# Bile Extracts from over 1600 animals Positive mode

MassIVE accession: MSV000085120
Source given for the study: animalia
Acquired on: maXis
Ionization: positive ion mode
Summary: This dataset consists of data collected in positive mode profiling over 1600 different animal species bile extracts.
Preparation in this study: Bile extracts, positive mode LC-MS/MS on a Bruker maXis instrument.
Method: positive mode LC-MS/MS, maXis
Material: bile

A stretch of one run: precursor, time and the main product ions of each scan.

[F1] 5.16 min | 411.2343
mz;I
157.0618;8
161.0992;9
262.1774;10
317.2075;34
318.2085;8
349.2332;100
350.2295;13
361.1902;11
378.2587;15
393.2130;15
395.2344;8
409.2269;24
409.2574;20
411.2332;42

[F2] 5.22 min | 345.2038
mz;I
95.0891;62
107.0900;93
109.1012;71
121.1000;51
125.0967;50
131.0902;66
133.1084;49
135.0843;52
135.1242;52
147.1197;80
161.0983;49
279.1919;100
293.2119;78
316.2647;47

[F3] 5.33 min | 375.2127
mz;I
95.0870;26
119.0894;34
121.1047;21
129.0759;24
131.0899;24
137.1015;20
139.1113;22
151.1122;20
161.0980;23
173.1210;27
193.1218;22
199.1554;25
227.1278;23
375.2075;100

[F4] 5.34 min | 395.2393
mz;I
105.0731;4
145.1032;4
157.0674;5
249.1397;3
267.1205;4
345.2026;6
347.1867;6
365.2234;3
376.2488;3
377.2275;6
379.2075;3
393.1731;5
393.2195;10
395.2377;100

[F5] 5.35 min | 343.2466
mz;I
105.0742;40
107.0891;43
109.1053;97
125.0999;41
133.1015;50
135.0824;42
139.1142;41
145.1028;48
147.1149;53
157.1047;48
175.1132;42
193.1208;80
275.1961;56
293.2091;100

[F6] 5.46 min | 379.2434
mz;I
105.0375;8
129.0680;10
133.0681;12
143.0858;10
147.0812;15
180.0771;17
182.0975;9
183.0855;8
209.1098;8
236.0721;12
262.1460;9
312.1819;9
377.2254;18
379.2386;100

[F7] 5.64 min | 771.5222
mz;I
347.2180;5
379.2439;11
395.2385;7
397.2535;100
398.2578;23

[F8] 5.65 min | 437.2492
mz;I
182.0970;36
194.1005;22
208.0750;48
236.0702;25
237.1061;13
253.0989;61
343.2216;38
375.2505;98
376.2523;14
387.2085;22
405.2159;14
419.2343;20
435.2366;25
437.2508;100

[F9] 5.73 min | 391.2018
mz;I
104.0530;7
105.0366;76
132.0464;23
139.1136;36
165.0714;10
175.0515;17
182.0981;88
194.0953;9
208.0769;36
210.0927;29
236.0701;98
237.0764;15
253.0955;100
254.1000;13

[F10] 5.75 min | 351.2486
mz;I
105.0731;28
107.0899;35
119.0884;31
135.0842;28
145.1006;26
149.0975;42
157.1008;27
179.1430;26
191.1420;38
303.2700;79
331.2578;88
332.2679;34
349.2365;29
351.2491;100

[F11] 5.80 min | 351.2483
mz;I
105.0732;44
119.0893;29
121.0705;28
131.0854;27
159.0809;28
159.1167;30
161.1016;25
163.1100;26
191.1439;27
273.2191;32
301.2144;40
349.2104;30
349.2309;31
351.2466;100

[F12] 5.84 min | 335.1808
mz;I
95.0901;8
119.0892;9
131.0897;10
133.1051;10
135.1213;8
145.1038;10
147.1166;7
151.0372;7
159.1213;9
169.1030;11
173.1009;8
276.1950;9
306.2040;9
335.1783;100

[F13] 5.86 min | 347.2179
mz;I
111.0859;18
119.0903;25
121.1046;21
131.0853;28
133.1031;21
145.1048;24
147.0800;23
155.0885;28
169.0990;18
171.1212;19
179.1053;18
185.0981;21
215.1410;21
347.2186;100

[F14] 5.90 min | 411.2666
mz;I
119.0909;3
157.0605;10
208.1354;2
223.1283;2
263.1328;2
295.1487;2
318.2095;3
350.2331;8
361.2296;5
377.2359;3
379.2461;3
393.2552;5
409.2533;15
411.2681;100

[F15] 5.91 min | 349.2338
mz;I
105.0741;20
107.0891;21
119.0894;21
129.0731;38
131.0872;36
143.0875;39
155.0891;31
159.0816;22
161.1020;19
169.0989;28
290.2132;29
318.2070;78
347.2190;100
349.2308;94

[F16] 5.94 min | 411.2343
mz;I
157.0602;4
209.1096;4
225.1086;19
295.1524;13
309.1356;3
327.0770;12
335.2159;4
361.2291;6
377.2383;6
378.2350;3
393.2611;4
409.2150;4
409.2550;11
411.2362;100

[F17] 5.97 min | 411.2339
mz;I
157.0610;6
194.1528;4
209.1136;4
225.1096;24
226.1098;4
295.1491;3
327.0765;4
350.2330;3
361.2377;5
377.2383;5
393.2595;5
409.2163;4
409.2556;8
411.2360;100

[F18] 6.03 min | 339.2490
mz;I
95.0898;35
97.1052;36
107.0888;47
125.0987;57
131.0875;45
135.1210;35
137.0983;29
145.1019;27
149.0953;53
157.0626;100
163.1129;39
275.1949;36
307.2258;39
337.2057;37

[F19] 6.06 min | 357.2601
mz;I
97.1046;15
107.0888;24
109.1034;35
121.1043;17
125.0982;30
133.1026;35
137.0980;37
139.1126;15
147.1197;18
151.1145;26
193.1243;30
203.1304;24
293.2094;100
307.2219;15

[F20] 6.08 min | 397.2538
mz;I
151.1116;7
182.0965;21
182.1205;14
183.1004;7
194.1173;5
209.1167;5
222.1133;7
253.0962;6
331.2349;8
347.2159;20
379.2466;30
380.2504;5
395.2389;29
397.2537;100

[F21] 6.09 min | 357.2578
mz;I
95.0893;18
107.0884;28
109.1030;28
119.0883;16
125.0966;22
133.1030;23
137.0971;26
147.1163;15
155.1086;16
157.1236;15
193.1230;24
293.2103;100
294.2165;27
307.2246;15

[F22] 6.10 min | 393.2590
mz;I
105.0374;12
121.0674;6
132.0471;7
182.0973;28
183.0994;7
185.0993;6
208.0778;10
223.1304;7
236.0700;20
237.1483;15
253.0919;21
293.1811;7
391.2435;11
393.2601;100

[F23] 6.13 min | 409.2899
mz;I
105.0384;2
125.1006;2
133.1060;2
182.0969;2
209.1164;5
236.0695;3
237.1458;2
253.0979;2
279.1510;2
311.1825;6
393.2173;2
393.2567;5
407.2752;6
409.2881;100

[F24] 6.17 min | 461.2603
mz;I
135.1208;5
137.0997;3
145.0985;4
151.1126;4
165.0942;5
177.1290;15
182.0933;6
235.1312;13
391.1794;25
392.1861;6
459.2253;5
459.2766;12
459.3604;8
461.2594;100

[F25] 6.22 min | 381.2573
mz;I
119.0884;2
137.0609;3
211.0918;7
225.1090;7
285.1923;5
317.2211;9
318.2239;1
331.2247;5
347.2088;3
348.2219;2
349.2419;5
363.2534;3
379.2429;33
381.2577;100

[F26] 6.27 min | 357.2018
mz;I
107.0889;19
109.1047;10
123.0842;15
125.0997;14
133.1041;18
135.0802;10
137.0956;9
149.0956;8
151.1143;19
193.1208;16
275.2054;11
293.2104;71
294.2098;11
357.2022;100

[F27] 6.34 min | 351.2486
mz;I
136.0787;7
162.0956;11
164.1096;6
176.1090;18
178.1235;11
190.1223;19
204.1380;17
250.1415;7
260.2018;11
288.1936;17
317.2485;6
320.2209;7
349.2320;83
351.2486;100

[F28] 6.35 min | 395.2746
mz;I
119.0887;2
145.1037;2
157.0678;2
173.1362;2
182.0977;2
209.1133;3
303.2732;2
344.2272;3
347.2144;4
376.2536;2
379.2451;5
393.1998;2
393.2575;8
395.2753;100

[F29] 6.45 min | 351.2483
mz;I
105.0752;1
119.0856;2
133.1032;2
135.0840;2
167.0695;2
195.1019;3
209.1157;12
210.1228;2
223.1315;10
287.2098;2
319.2394;3
320.2209;2
349.2319;10
351.2477;100

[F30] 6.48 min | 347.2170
mz;I
97.1020;1
111.0806;1
129.0742;1
131.0890;2
135.1161;2
137.0620;1
157.0642;1
189.0889;1
195.1093;1
217.0884;2
261.2228;1
316.1927;1
316.2232;2
347.2160;100

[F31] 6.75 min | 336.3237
mz;I
95.0899;20
100.0800;7
105.0725;9
107.0890;10
109.1037;11
121.1032;9
135.1172;13
147.1204;6
149.1294;6
220.1689;100
221.1751;12
248.1981;33
249.2064;7
252.1984;7

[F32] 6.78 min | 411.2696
mz;I
185.0594;6
200.0829;3
209.1147;13
295.1496;4
361.2348;4
393.2591;13
394.2626;3
409.2889;49
411.2685;100

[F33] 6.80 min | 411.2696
mz;I
185.0594;5
200.0802;4
209.1149;12
295.1461;5
393.2596;14
409.2896;81
411.2697;100

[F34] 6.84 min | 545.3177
mz;I
105.0361;2
147.0808;2
179.0470;6
187.1551;3
235.0929;2
243.2008;2
319.1861;18
320.1860;3
320.2240;2
475.2422;27
476.2500;7
543.2908;6
543.3277;6
545.3160;100

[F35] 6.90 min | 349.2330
mz;I
95.0931;2
105.0745;1
107.0861;1
109.1057;1
131.0903;2
145.1012;2
204.1370;1
261.1466;3
262.2171;1
308.2648;2
318.2358;1
347.2138;2
347.2564;3
349.2332;100

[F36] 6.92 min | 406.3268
mz;I
109.0956;1
121.0974;1
157.0578;2
182.0981;1
211.0725;1
227.1008;4
242.1275;1
372.2899;2
374.2809;1
375.2559;1
404.2233;1
404.2756;2
404.3029;3
406.3260;100

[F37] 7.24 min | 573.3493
mz;I
179.0446;5
282.2775;1
347.2165;12
348.2201;3
364.2423;1
390.2228;3
503.2711;18
504.2733;6
505.2868;1
573.3495;100

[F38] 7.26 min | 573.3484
mz;I
179.0446;4
249.1237;1
282.2737;1
347.2168;14
348.2172;3
349.2252;1
390.2247;2
487.2453;1
503.2692;18
504.2748;5
505.2798;1
571.3174;1
573.3486;100

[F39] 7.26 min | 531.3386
mz;I
149.0968;1
179.0423;3
179.1446;1
247.2054;1
257.1897;1
275.2009;3
277.2153;2
305.2068;13
306.2128;3
307.2263;2
403.2577;3
461.2613;14
462.2646;4
531.3381;100

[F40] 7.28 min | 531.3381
mz;I
163.1168;2
179.0420;3
247.2024;2
275.1961;2
277.2161;2
292.2273;2
305.2069;17
306.2126;3
307.2274;3
309.2419;2
403.2578;2
461.2546;16
462.2656;5
531.3391;100

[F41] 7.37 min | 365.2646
mz;I
95.0894;9
109.0686;11
119.0877;8
123.0832;80
124.0859;9
137.0958;8
179.1445;94
180.1473;12
193.1595;8
307.2228;35
308.2338;11
331.2617;13
363.2864;72
365.2639;100

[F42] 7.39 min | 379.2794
mz;I
95.0911;2
107.0837;2
166.1621;3
262.2130;7
294.2447;3
331.2646;3
346.2332;2
346.2798;2
347.2563;3
347.2806;2
376.3027;2
377.2652;35
377.3189;6
379.2790;100

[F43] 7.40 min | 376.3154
mz;I
95.0703;8
123.1208;10
166.1638;8
262.2167;15
286.1740;11
318.1970;8
333.2413;8
342.2383;16
346.2707;8
347.2527;26
360.2461;8
374.2433;12
374.2668;12
376.3123;100

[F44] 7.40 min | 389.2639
mz;I
95.0894;7
105.0685;5
109.0665;6
111.0859;7
183.1237;6
189.1292;8
202.0843;5
204.1037;6
251.0465;14
331.2602;6
358.2560;5
359.2577;10
387.2510;11
389.2613;100

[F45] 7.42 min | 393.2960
mz;I
109.1047;4
119.0876;6
151.1144;3
161.1354;3
207.1394;3
219.1803;3
235.2028;3
249.2234;3
251.0421;3
361.2629;4
361.3097;7
362.3100;3
391.2777;25
393.2954;100

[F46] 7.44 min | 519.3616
mz;I
157.0614;3
209.1038;3
211.0948;23
227.0902;5
321.2411;3
331.2215;20
332.2230;3
333.2387;15
335.2567;4
486.3510;4
516.3354;3
517.2770;3
517.3505;18
519.3554;100

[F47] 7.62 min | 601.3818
mz;I
179.0413;3
284.2954;40
285.2972;9
374.3004;6
375.2535;10
376.2599;3
388.2096;3
530.3539;4
531.3022;16
532.2699;3
532.3031;3
598.3720;2
599.3479;6
601.3809;100

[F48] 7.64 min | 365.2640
mz;I
95.0854;4
105.0739;7
107.0889;5
119.0894;5
121.1051;8
123.0849;5
131.0818;5
133.0984;4
147.1187;4
179.1087;16
179.1432;8
333.2376;6
363.2829;5
365.2661;100

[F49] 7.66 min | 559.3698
mz;I
179.0435;2
333.2378;11
334.2408;2
489.2916;12
490.2941;3
491.2980;1
559.3698;100

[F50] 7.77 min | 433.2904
mz;I
147.0430;38
148.0474;6
165.0557;7
204.1111;20
205.1198;18
222.1251;4
237.1459;13
251.1610;25
252.1663;6
332.1940;67
333.2008;40
334.2003;12
431.3123;28
433.2887;100

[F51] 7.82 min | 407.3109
mz;I
97.0680;2
109.1024;1
133.1069;1
151.0772;2
155.0691;1
182.0908;2
184.0776;3
185.0821;1
191.1088;1
264.2634;1
305.1755;1
374.2793;1
405.2982;25
407.3102;100

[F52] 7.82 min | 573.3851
mz;I
179.0442;2
263.1304;1
333.2385;12
334.2392;2
347.2489;1
350.2648;1
489.2933;18
490.2986;5
491.2961;1
503.2843;1
571.3491;2
573.3842;100

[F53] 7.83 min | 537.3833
mz;I
135.1198;20
153.1279;20
157.0636;22
169.1600;28
183.1386;82
225.1112;38
233.2261;32
241.1058;49
251.2364;38
261.2215;17
279.2306;57
333.2361;46
335.2504;20
535.3593;100

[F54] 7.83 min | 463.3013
mz;I
169.0199;14
169.0489;100
197.0715;15
209.1076;11
213.1667;9
317.2430;8
319.2276;10
401.3013;9
429.3148;14
430.3200;10
433.3448;18
460.3118;9
461.2537;21
461.3233;78

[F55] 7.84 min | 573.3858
mz;I
179.0451;4
283.1110;2
333.2375;13
334.2390;3
347.2307;1
347.2563;2
473.2600;1
489.2906;15
490.2962;5
491.2986;1
503.3032;2
504.3094;1
571.3600;3
573.3853;100

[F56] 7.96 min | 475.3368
mz;I
95.0909;1
181.0834;2
183.0654;13
184.0720;1
211.0959;3
264.2642;1
319.2228;1
331.2213;2
333.2382;1
414.3452;1
443.3097;1
459.3650;1
473.3239;3
475.3380;100

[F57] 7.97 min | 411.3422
mz;I
97.1091;9
105.0741;7
111.0863;7
125.1059;6
149.1326;8
181.1317;8
241.0927;9
263.2334;9
301.2920;7
341.2685;8
393.3387;11
409.2379;11
409.3003;14
411.3406;100

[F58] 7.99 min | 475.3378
mz;I
167.0766;2
181.0829;3
183.0640;9
185.1348;2
206.0410;4
209.1078;2
211.0907;2
225.0962;2
331.2186;5
332.2297;2
333.2430;5
473.3192;2
473.3560;2
475.3376;100

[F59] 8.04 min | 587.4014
mz;I
179.0428;1
245.2256;1
263.2336;1
295.1179;1
297.1325;1
361.2698;10
362.2765;2
517.3217;10
518.3260;3
584.3545;1
585.3495;1
585.3770;1
587.4018;100

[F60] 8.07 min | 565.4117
mz;I
181.1603;6
225.1115;20
251.1293;7
253.1417;31
267.1220;7
269.1339;20
279.2660;6
307.2627;22
308.2655;7
333.2355;6
335.2537;19
363.2827;8
563.3905;42
565.4056;100

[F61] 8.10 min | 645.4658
mz;I
184.0720;6
209.1155;9
319.2226;82
320.2296;13
321.2324;5
333.2365;14
335.2228;6
347.2157;5
349.2336;46
350.2346;8
353.2305;5
575.3350;5
643.4501;44
645.4644;100

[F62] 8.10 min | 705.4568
mz;I
184.0750;66
209.1156;100
263.1261;89
265.1407;29
309.1639;49
333.2366;18
349.2339;26
363.2787;19
365.2315;24
365.2615;16
379.2450;14
395.2030;30
702.4913;16
703.4831;61

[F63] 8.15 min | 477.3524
mz;I
151.0764;3
167.0750;3
181.0811;5
182.1520;5
183.1008;8
195.1031;3
211.0949;3
214.1821;3
317.2460;3
331.2204;3
335.2508;6
427.3596;4
475.3340;7
477.3514;100

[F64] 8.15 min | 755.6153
mz;I
301.1383;5
361.2735;5
363.2808;20
364.2888;6
365.2634;100
366.2662;19
367.2710;5
389.2990;61
390.3010;10
413.2625;55
414.2657;17
753.4248;4
753.4919;5

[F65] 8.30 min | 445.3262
mz;I
109.1069;4
135.0813;4
139.0690;4
166.9883;3
179.0567;3
182.0848;3
400.3658;5
413.2670;3
414.2711;3
428.3424;3
443.3197;3
443.3528;6
443.3914;3
445.3257;100

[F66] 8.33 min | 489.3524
mz;I
167.1470;4
184.0736;11
193.0796;5
195.0991;100
196.1066;11
197.1131;11
317.2428;7
331.2274;7
333.2371;6
335.2606;6
486.3603;8
487.3437;8
489.3521;29

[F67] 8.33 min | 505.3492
mz;I
211.0945;100
212.0976;6
225.1091;6
503.3677;32
505.3435;9

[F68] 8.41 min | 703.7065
mz;I
184.0722;4
352.3550;100
353.3593;26
701.4836;8

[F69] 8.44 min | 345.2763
mz;I
96.0349;12
106.0934;11
124.9977;10
125.0166;8
147.1179;9
149.1029;10
163.1593;12
174.0951;8
184.0760;100
236.2135;9
250.2571;62
251.2524;9
300.2145;8
329.2412;9

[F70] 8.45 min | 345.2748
mz;I
98.9929;10
107.0545;17
125.0033;40
133.1094;9
146.0909;11
151.1405;9
184.0756;100
250.2529;76
264.2679;24
276.1291;10
302.1750;11
314.2391;10
329.2574;22
343.6935;8

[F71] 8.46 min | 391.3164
mz;I
95.0858;7
109.0680;7
121.0287;7
135.1228;17
149.0263;34
150.0262;8
159.1232;9
161.1344;14
179.1449;98
180.1509;14
221.1963;8
249.2183;11
389.2891;20
391.3184;100

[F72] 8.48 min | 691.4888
mz;I
184.0744;100
185.0778;6
335.2538;5
351.2501;11
352.3545;48
353.3579;12
379.2066;14
381.2227;13
397.2204;5
689.4929;39

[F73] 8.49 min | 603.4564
mz;I
281.1373;44
291.1925;24
292.1942;8
307.1531;18
307.2210;10
309.1650;88
310.1668;13
319.2233;31
320.2272;6
333.2391;6
335.2177;7
335.2535;7
601.4392;20
603.4581;100

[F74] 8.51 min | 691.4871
mz;I
184.0741;100
185.0770;7
209.1156;5
225.1107;4
335.2541;5
338.3410;5
351.2495;6
352.3550;33
353.3599;9
379.2077;14
381.2232;19
397.2178;5
689.4913;38

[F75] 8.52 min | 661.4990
mz;I
209.1139;4
319.2223;34
320.2279;8
333.2388;4
349.2302;12
351.2471;12
363.2495;22
364.2536;6
365.2324;5
367.2439;24
368.2482;4
658.4763;18
659.4841;75
661.4987;100

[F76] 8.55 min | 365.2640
mz;I
95.0900;8
109.1040;9
123.0834;5
145.1040;5
157.1011;5
179.1443;20
198.1824;6
284.2937;26
285.3023;9
333.2248;5
363.2126;5
363.2483;6
363.2905;6
365.2637;100

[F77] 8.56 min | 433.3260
mz;I
133.1048;7
139.0773;6
161.1345;5
245.2277;5
317.2426;100
318.2467;17
319.2499;4

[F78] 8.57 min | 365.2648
mz;I
119.0903;4
128.0630;4
131.0918;4
149.0911;4
158.9703;4
179.1392;8
193.1584;4
284.2848;9
284.3039;9
326.3332;5
363.1954;5
363.2528;7
363.2914;7
365.2668;100

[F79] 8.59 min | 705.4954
mz;I
184.0737;24
209.1150;22
235.1279;17
264.2676;26
265.2721;24
325.1614;50
349.2349;19
365.2292;81
366.2332;20
409.2191;19
411.2334;15
702.4931;24
703.5073;98
705.4955;100

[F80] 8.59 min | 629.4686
mz;I
209.1145;13
319.2218;88
320.2299;17
331.2222;25
333.2067;33
333.2398;46
334.2336;10
335.1841;16
335.2182;15
337.1980;15
337.2337;21
365.2256;24
627.4624;29
629.4682;100

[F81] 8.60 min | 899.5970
mz;I
317.2443;14
433.3318;7
434.3349;3
441.3003;3
485.3591;14
486.3629;6
503.2742;3
559.3701;3
573.3489;7
575.3705;3
895.5731;3
896.5931;5
897.5847;52
899.5964;100

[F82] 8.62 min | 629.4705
mz;I
209.1163;11
319.2220;98
320.2262;19
321.2258;8
331.2243;23
333.2369;40
334.2407;8
335.1805;11
335.2104;11
337.1970;27
337.2303;19
365.2270;12
627.4584;23
629.4730;100

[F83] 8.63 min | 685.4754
mz;I
184.0741;39
209.1164;2
264.2673;8
305.1438;3
333.2379;8
375.2201;6
379.2367;2
391.2122;3
393.2260;3
395.2032;4
615.3937;4
682.4761;6
683.4789;18
685.4763;100

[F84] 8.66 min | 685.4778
mz;I
184.0746;97
264.2739;6
333.2435;9
375.2242;7
381.2256;6
391.2118;9
393.1961;6
393.2303;8
395.2024;15
615.3969;6
655.4648;6
682.4794;14
683.4753;52
685.4787;100

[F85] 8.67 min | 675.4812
mz;I
184.0743;40
209.1145;21
221.1167;15
235.1297;22
261.1433;15
264.1289;11
295.1510;16
333.2360;16
365.2298;13
379.2067;17
381.2243;17
672.4824;13
673.4860;59
675.4811;100

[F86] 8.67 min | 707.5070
mz;I
179.1061;25
209.1146;62
221.1142;26
235.1287;49
239.1252;39
261.1426;17
265.1399;100
295.1494;19
325.1608;51
395.2390;56
411.2664;39
704.5153;24
705.5033;88
707.5078;84

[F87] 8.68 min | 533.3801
mz;I
211.0940;42
212.0963;5
225.1116;36
226.1111;6
235.1294;5
237.1090;4
237.1479;5
238.1566;5
239.1261;100
240.1285;16
501.3647;8
530.4314;4
531.3984;69
533.3823;41

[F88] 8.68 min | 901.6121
mz;I
333.2426;3
485.3554;3
503.2753;4
559.3730;11
560.3674;4
573.3583;3
591.3472;2
883.6112;5
884.6091;3
897.5859;33
898.4247;3
898.5858;39
899.5985;60
901.6120;100

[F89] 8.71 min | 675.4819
mz;I
184.0748;40
209.1156;16
235.1303;13
247.1294;11
295.1512;11
333.1678;19
333.2363;12
338.3399;28
340.3562;89
379.2080;11
381.2215;11
572.3656;17
673.4949;52
675.4819;100

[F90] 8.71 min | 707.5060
mz;I
209.1132;41
221.1163;16
225.1085;26
235.1314;57
239.1247;46
265.1413;100
266.1478;16
295.1531;18
325.1611;85
326.1680;16
365.2289;18
395.2364;28
705.5021;45
707.5063;47

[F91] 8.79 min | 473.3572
mz;I
147.0441;7
175.0391;12
251.0464;6
307.1059;6
363.1768;6
413.3374;4
441.3315;100
442.3339;39
470.3235;4
470.3698;6
